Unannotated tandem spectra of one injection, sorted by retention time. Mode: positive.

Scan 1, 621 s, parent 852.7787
large, >10%: 552.499 553.507 554.510 577.512 578.514 579.518 852.783
small, <10%: 263.238 315.284 550.475 550.489 551.479 551.506 555.519 575.492 575.649 576.502 576.528 577.666 580.526 580.558 581.525 606.534 606.563 607.549 801.639 817.677 835.773 850.069

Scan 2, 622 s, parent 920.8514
large, >10%: 613.891 614.896 615.898 616.898 920.844
small, <10%: 88.077 88.113 89.117 102.130 575.503 603.536 612.887 647.503

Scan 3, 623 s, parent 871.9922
large, >10%: 261.216 262.260 263.250 264.264 572.575 573.473 574.480 574.501 574.578 575.501 575.525 576.508 577.510 577.524 598.485 598.500 599.506 600.511 600.611 601.497 784.556 784.576 784.602 836.719 853.820 853.871 854.732 854.832
small, <10%: 184.076 250.248 597.504 598.522 600.588 772.764 836.739 855.761

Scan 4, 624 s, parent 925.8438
large, >10%: 577.518 578.522 603.533 604.537 606.553 623.502 624.505 625.518 626.521 628.536 651.534 652.536 908.776
small, <10%: 203.179 204.182 265.253 269.225 270.230 285.221 287.237 288.240 295.242 296.244 313.254 314.255 337.273 338.278 339.290 340.292 341.305 342.309 602.521 605.546 627.532 890.767 922.846

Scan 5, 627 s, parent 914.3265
large, >10%: 592.535 609.863 610.871 611.878 612.887 895.857 906.761 914.323
small, <10%: 264.271 265.271 287.238 566.529 591.529 591.554 593.536 599.506 601.517 613.904 614.503 614.529 614.620 615.630 617.547 617.569 626.517 627.538 628.527 630.615 631.613 632.628 639.523 895.902 896.778 896.854 897.784 906.727

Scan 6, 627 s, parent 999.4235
large, >10%: 999.429
small, <10%: 88.114 100.112 102.126 116.145 117.142 371.105 372.100 446.124 894.868 939.735 964.232 982.822

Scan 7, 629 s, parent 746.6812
large, >10%: 100.113 746.678
small, <10%: 55.056 74.099 83.086 184.074 317.175 318.193 369.353 369.378 370.347

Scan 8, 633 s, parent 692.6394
large, >10%: 369.353 370.356 371.360
small, <10%: 135.117 147.116 148.120 149.132 161.133 162.136 175.149 176.151 189.162 203.178 234.231 243.210 244.213 258.231 259.238 260.249 287.276 288.279 675.599

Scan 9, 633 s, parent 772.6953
large, >10%: 100.113 772.694
small, <10%: 55.058 83.089 184.069 343.192 344.195

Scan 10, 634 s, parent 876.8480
large, >10%: 575.501 577.516 579.529 603.531 605.542 859.774
small, <10%: 135.117 239.237 247.242 263.237 265.252 313.274 339.290 551.503 578.526 578.905 579.094 601.613 605.145 841.760 874.001

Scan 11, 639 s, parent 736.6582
large, >10%: 88.077 88.113 736.658
small, <10%: 70.067 431.278 683.570 701.570 719.743 734.309

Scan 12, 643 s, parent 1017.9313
large, >10%: 369.353 1017.935
small, <10%: 102.130 116.144 147.114 157.097 229.190 243.210 577.526 579.525 634.646 636.651 649.539 649.596 671.587 729.656 883.732 883.764 885.792 899.884 900.896 900.931 912.897 916.914 918.919 932.780 933.764 933.793 935.781 957.743 958.762 959.803 962.712 982.931 1000.849 1014.656

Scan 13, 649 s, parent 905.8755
large, >10%: 603.534 604.537 605.549 606.552 607.565 608.568 632.566
small, <10%: 265.252 339.291 341.304 575.501 576.503 577.517 578.519 579.533 580.536 631.562 888.808 902.945

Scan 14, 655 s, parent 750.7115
large, >10%: 100.113 750.710
small, <10%: 83.086 88.114 102.096 321.209 322.207 361.284 369.354 370.351 381.229 382.237 631.534 715.594 715.643 715.765 733.725 733.762

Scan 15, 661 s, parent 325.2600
large, >10%: 88.115 208.162 223.103 238.156 242.178 264.987 283.156 283.175 325.261
small, <10%: 84.083 107.978 123.076 137.072 138.068 171.112 182.129 196.140 196.153 223.126 226.123 238.121 240.181 242.113 266.183

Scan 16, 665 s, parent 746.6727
large, >10%: 369.352 746.680
small, <10%: 147.119 161.133 175.149 184.074 189.162 215.185 233.225 257.229 287.272 605.536 645.618 686.433 729.651

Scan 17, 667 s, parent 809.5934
large, >10%: 749.575 809.591
small, <10%: 161.132 184.073 185.078 215.184 229.199 321.213 369.355 370.348 381.232 536.495 604.535 626.510 626.537 626.581 727.576 749.523 750.515 750.575 758.610 774.611 792.787

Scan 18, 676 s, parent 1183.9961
large, >10%: 429.373 445.368 1183.995
small, <10%: 165.089 289.291 369.352 427.357 430.383 503.420 504.427 603.532 667.536 884.771 1125.952 1180.194

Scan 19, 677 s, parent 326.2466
large, >10%: 88.113 309.230 326.243
small, <10%: 59.051 84.081 88.076 89.116 100.113 102.127 113.047 113.053 116.142 117.088 126.067 127.083 181.015 197.093 197.135 223.972 224.116 225.092 225.125 225.161 225.169 239.146 239.158 241.190 243.189 265.955 265.995 266.981 284.160 284.176 284.196 309.168 309.262

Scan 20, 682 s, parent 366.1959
large, >10%: 88.114 201.046 279.094
small, <10%: 88.078 100.110 127.088 181.061 181.102 223.108 239.139 247.103 254.903 263.013 282.186 283.197 296.905 305.913 305.961 306.031 306.188 314.922 324.197 331.262 331.942 331.960 348.984 349.249

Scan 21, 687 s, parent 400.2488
large, >10%: 88.077 88.114 400.249
small, <10%: 74.098 77.037 100.112 102.134 103.041 165.088 251.095 271.155 339.954 339.977 383.237 383.299

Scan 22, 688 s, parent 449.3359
large, >10%: 59.063 449.333
small, <10%: 59.084 84.085 88.113 89.116 100.110 102.125 182.072 209.087 212.100 291.160 303.142 323.120 329.902 345.013 349.182 350.340 362.138 366.179 366.219 366.249 389.146 407.187 432.330

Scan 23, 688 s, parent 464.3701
large, >10%: 74.099 343.023 429.101 431.088 447.116 464.371
small, <10%: 84.081 88.112 88.117 100.113 102.128 147.065 207.020 207.037 209.028 323.165 341.027 342.026 348.123 381.214 404.175 431.076 446.377 447.084 447.135

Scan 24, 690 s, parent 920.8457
large, >10%: 623.575 647.574 920.839
small, <10%: 367.334 369.352 473.430 535.471 541.497 621.565 649.592

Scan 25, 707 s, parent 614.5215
large, >10%: 100.113 614.514
small, <10%: 83.086 133.087 227.200 238.966 252.981 267.000 281.015 282.997 295.033 309.041 429.231 459.019 521.276 549.326 554.337 563.343 579.376 579.537 597.383 597.435 597.464

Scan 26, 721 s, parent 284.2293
large, >10%: 88.114 199.182 239.148 267.152 284.231
small, <10%: 84.081 88.078 98.984 100.113 114.961 127.087 141.066 142.086 143.155 155.083 161.096 164.006 165.004 179.996 183.114 183.148 197.128 199.151 200.139 201.160 224.024 224.044 224.103 225.090 225.127 242.150 242.187 249.150 249.184 249.973 266.190

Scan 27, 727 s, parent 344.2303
large, >10%: 98.985 174.992 251.000 327.008 327.078 327.203 344.230
small, <10%: 88.113 89.060 133.087 152.062 153.070 215.025 228.093 229.102 233.035 251.046

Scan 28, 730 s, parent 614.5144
large, >10%: 100.113 614.517
small, <10%: 83.087 252.983 267.001 281.016 295.031 309.045 429.234 549.323 549.342 551.310 563.346 579.377 579.536 597.386 597.450 612.546

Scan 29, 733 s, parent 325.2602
large, >10%: 88.114 223.108 238.156 264.990 325.260
small, <10%: 84.083 100.114 102.132 127.088 139.013 155.083 181.062 196.145 198.125 199.144 208.172 220.973 221.006 224.103 224.116 224.138 224.176 238.119 240.172 241.116 242.111 242.118 242.149 242.188 265.160 266.143 266.187 280.090 283.176 308.166 308.252

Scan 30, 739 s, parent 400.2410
large, >10%: 88.078 88.114
small, <10%: 74.098 100.114 102.128 271.154 279.942 312.110 339.939 339.965 339.981 341.187 383.223 383.282

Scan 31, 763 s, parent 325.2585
large, >10%: 88.113 223.108 238.154 242.186 264.987 325.259
small, <10%: 59.064 84.083 100.114 102.133 116.141 127.087 139.014 154.101 181.060 182.095 182.124 183.114 196.143 198.126 199.139 208.167 224.110 224.141 224.173 241.127 242.115 242.151 256.963 265.161 266.155 283.161 283.176 308.149 308.175 308.256

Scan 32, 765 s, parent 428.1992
large, >10%: 88.114 100.113 102.129 338.862 367.944 428.198
small, <10%: 60.081 74.098 83.088 88.077 104.989 107.969 116.146 128.949 238.971 298.927 327.078 342.934 345.153 356.868 367.913 367.989 368.018 410.239

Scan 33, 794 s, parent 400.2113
large, >10%: 88.077 88.113 400.208
small, <10%: 74.098 100.113 128.953 271.156 279.934 295.988 314.996 339.971 383.276

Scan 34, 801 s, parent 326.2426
large, >10%: 88.113 239.145 265.985 309.229 326.246
small, <10%: 59.050 84.083 88.076 89.116 100.113 107.967 127.085 142.083 165.007 171.113 181.018 183.075 183.115 197.138 205.981 223.980 224.112 224.971 225.096 225.124 239.171 242.182 265.956 266.114 266.994 267.126 284.168 284.193 308.211 309.164 309.190

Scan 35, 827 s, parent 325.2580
large, >10%: 88.113 223.109 238.156 242.186 264.992 325.262
small, <10%: 84.082 88.077 100.113 102.128 127.087 154.098 180.173 181.063 182.050 182.131 196.104 196.143 198.123 199.143 208.170 220.969 222.985 224.106 224.140 224.176 240.172 242.150 265.140 265.976 266.149 266.191 267.145 283.173 308.214 308.260

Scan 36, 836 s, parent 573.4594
large, >10%: 59.063 573.464
small, <10%: 455.225 513.184 513.231

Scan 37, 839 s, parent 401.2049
large, >10%: 59.062 88.076 88.113 89.118 105.028 269.108 280.934 296.957 313.096 340.972 341.093
small, <10%: 74.099 75.105 100.111 101.117 102.127 128.954 217.082 250.996 272.014 272.159 278.897 280.976 296.917 296.934 340.924 340.944 341.026 341.168 356.998 357.028 357.088 383.332

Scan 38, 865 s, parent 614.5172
large, >10%: 100.113 614.515
small, <10%: 83.088 252.983 267.001 281.014 295.027 309.047 489.054 549.322 563.341 579.374 579.533 597.386 597.453

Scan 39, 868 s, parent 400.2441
large, >10%: 88.077 88.114 400.250
small, <10%: 74.098 100.114 102.130 128.954 220.921 227.031 271.153 279.930 295.988 317.123 339.968 341.181 382.323 383.222 383.278

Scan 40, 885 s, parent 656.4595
large, >10%: 281.015 309.046 579.336 591.373 621.418 639.432 656.457
small, <10%: 252.982 266.157 337.081 411.354 439.380 549.280 549.293 561.321 579.356

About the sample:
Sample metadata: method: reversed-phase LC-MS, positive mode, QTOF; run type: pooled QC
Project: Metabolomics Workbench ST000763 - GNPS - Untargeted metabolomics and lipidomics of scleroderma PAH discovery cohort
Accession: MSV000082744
